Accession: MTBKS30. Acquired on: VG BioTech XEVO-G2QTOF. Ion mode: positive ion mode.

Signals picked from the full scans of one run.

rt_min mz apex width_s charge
6.63 547.158 2.0e2 5 -
6.63 465.192 2.0e2 5 -
6.63 569.225 1.9e2 6 -
6.63 295.598 1.9e2 5 -
6.63 476.169 1.6e2 5 -
6.63 793.265 1.6e2 8 -
6.63 287.602 1.4e2 6 -
6.63 596.258 1.3e2 5 -
6.63 618.317 1.2e2 7 -
6.65 1053.367 6.0e2 5 -
6.65 334.087 3.6e2 5 -
6.65 836.414 3.0e2 5 -
6.65 623.198 2.3e2 9 -
6.65 674.368 1.5e2 5 -
6.67 308.111 1.6e2 9 -
6.67 836.444 1.6e2 4 -
6.67 333.580 1.5e2 8 -
6.69 175.148 2.0e2 3 -
6.69 537.233 1.5e2 5 -
6.72 355.096 1.8e2 10 -
6.73 143.040 1.6e2 13 -
6.74 496.198 1.6e2 3 -
6.75 558.266 3.7e2 3 -
6.75 139.113 2.0e2 6 -
6.75 609.166 1.8e2 3 -
6.75 547.194 1.7e2 2 -
6.75 542.206 1.4e2 3 -
6.75 503.204 3.3e2 3 -
6.75 585.288 2.9e2 2 -
6.75 559.244 2.1e2 3 -
6.75 572.262 2.0e2 3 -
6.75 505.208 1.2e2 3 -
6.75 595.265 1.2e2 3 -
6.76 540.224 4.3e2 4 -
6.76 110.019 2.2e2 4 -
6.76 504.219 1.2e2 3 -
6.77 586.286 5.3e2 5 -
6.77 557.266 1.7e2 6 -
6.77 158.961 5.5e2 28 -
6.77 153.127 1.7e2 13 -
